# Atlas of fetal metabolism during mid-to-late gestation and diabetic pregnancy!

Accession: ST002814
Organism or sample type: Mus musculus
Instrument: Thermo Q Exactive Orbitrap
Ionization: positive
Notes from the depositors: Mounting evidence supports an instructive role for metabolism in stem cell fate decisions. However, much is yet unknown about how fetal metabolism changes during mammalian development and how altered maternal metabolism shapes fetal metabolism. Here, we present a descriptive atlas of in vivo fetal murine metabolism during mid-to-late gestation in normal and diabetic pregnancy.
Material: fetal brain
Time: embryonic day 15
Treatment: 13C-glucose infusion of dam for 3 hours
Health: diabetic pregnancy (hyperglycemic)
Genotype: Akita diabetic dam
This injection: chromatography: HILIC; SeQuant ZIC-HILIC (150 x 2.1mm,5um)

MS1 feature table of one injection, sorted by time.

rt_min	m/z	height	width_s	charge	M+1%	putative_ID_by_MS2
6.54	322.1049	6.4e5	19	1	13
6.54	284.1324	5.9e5	23	1	11	C10H22NO8+
6.54	202.0702	2.2e5	20	1	21
6.59	315.1566	3.7e5	38	1	12
6.65	349.1157	8.6e5	19	1	15
6.65	255.1165	4.3e5	19	1	14
6.70	252.1065	3.8e6	19	1	18	C9H18NO7+
6.70	282.1168	1.8e6	22	1	17
6.70	274.0882	1.7e6	19	1	17
6.70	229.1172	1.4e6	47	1	11
6.70	304.0986	7.9e5	19	1	15
6.70	194.0837	5.5e5	291	1	8
6.70	183.0855	5.2e5	25	1	10
6.70	288.1368	2.4e5	22	-	-
6.70	280.1084	2.3e5	19	-	-
6.75	212.0940	2.8e7	41	1	7	C7H18NO4S+
6.75	205.0674	2.6e6	22	1	8
6.75	134.0806	1.0e6	22	1	6
6.75	148.0961	5.2e5	22	1	7
6.75	234.0960	2.9e5	19	1	16
6.75	406.1297	2.7e5	22	1	14
6.80	120.0652	4.4e7	22	1	0	C4H10NO3+
6.80	102.0549	2.7e6	22	1	4
6.80	121.0685	2.0e6	22	1	1
6.80	191.1017	1.7e6	19	1	8
6.80	74.0604	9.0e5	22	1	4
6.80	276.1901	7.3e5	19	1	14
6.80	331.1514	7.1e5	19	1	12
6.80	233.0619	2.7e5	19	1	16
6.85	263.0723	9.9e5	12	1	10
6.85	180.0858	5.8e5	38	1	11
6.85	290.1330	4.7e5	22	1	15
6.85	120.0501	3.5e5	25	-	-
6.91	266.1219	5.3e6	16	1	19	C10H20NO7+
6.91	272.1420	6.9e5	16	-	-
6.91	120.0811	3.8e5	12	-	-
6.91	294.1166	3.3e5	16	1	20
6.96	245.0790	1.1e6	18	1	7
6.96	170.0568	8.9e5	18	-	-
6.96	495.1069	3.7e5	12	-	-
7.01	132.0650	1.1e7	9	1	8	C5H10NO3+
7.01	309.1274	1.0e6	24	1	21
7.01	258.1570	8.0e5	18	1	18
7.01	336.0853	3.4e5	15	-	-
7.01	247.1389	3.3e5	18	1	14
7.01	343.1516	2.7e5	18	-	-
7.01	280.0904	2.3e5	18	-	-
7.06	108.0112	2.4e6	27	-	-
7.06	258.0663	1.0e6	21	-	-
7.06	362.0816	8.3e5	15	1	10
7.06	231.1441	5.7e5	18	-	-
7.06	258.2203	3.8e5	15	-	-
7.11	258.1086	2.3e8	18	1	9	C8H21NO6P+
7.11	143.0478	5.1e6	27	1	3
7.11	626.0775	9.4e5	14	1	18
7.11	284.1049	9.0e5	18	1	9
7.11	167.0477	7.5e5	21	-	-
7.11	259.1063	7.4e5	18	-	-
7.11	126.0371	7.0e5	27	-	-
7.11	262.1016	6.6e5	12	2	23
7.11	132.0339	5.9e5	33	-	-
7.11	148.0029	5.4e5	39	-	-
7.11	124.9986	4.8e5	18	-	-
7.11	104.1070	3.7e5	12	-	-
7.11	126.0047	3.4e5	24	-	-
7.11	446.1566	2.8e5	15	-	-
7.11	125.9843	2.6e5	21	-	-
7.11	126.0320	2.3e5	17	-	-
7.11	283.1086	2.3e5	15	-	-
7.16	126.0216	7.6e7	24	1	2
7.16	251.0354	2.1e7	17	1	4
7.16	376.0491	3.7e6	17	1	8
7.16	501.0631	1.5e6	17	1	10
7.16	258.0623	1.5e6	21	-	-
7.16	518.0898	7.5e5	17	1	14
7.16	393.0756	5.8e5	17	-	-
7.16	127.0209	5.4e5	24	-	-
7.16	258.1491	5.4e5	15	-	-
7.16	257.0787	4.2e5	21	-	-
7.16	258.1309	3.3e5	18	-	-
7.16	127.0186	2.4e5	17	-	-
7.20	90.0551	1.6e7	27	1	6
7.20	215.0685	9.3e6	21	1	7
7.20	133.0732	7.5e6	9	-	-
7.20	389.1773	4.6e6	15	1	12
7.20	132.0693	3.6e6	24	-	-
7.20	465.0964	1.8e6	15	1	15
7.20	132.1151	7.4e5	33	-	-
7.20	149.0820	6.3e5	12	-	-
7.20	590.1104	6.3e5	15	-	-
7.20	715.1240	4.9e5	14	-	-
7.20	72.0553	2.7e5	9	-	-
7.25	132.0915	7.8e6	12	-	-
7.25	132.0705	5.1e6	24	-	-
7.25	130.0496	4.5e6	12	-	-
7.25	132.0354	2.0e6	21	-	-
7.25	93.0651	1.2e6	24	-	-
7.25	218.0785	5.8e5	21	-	-
7.25	126.0166	4.3e5	21	-	-
7.25	87.0786	2.9e5	15	-	-
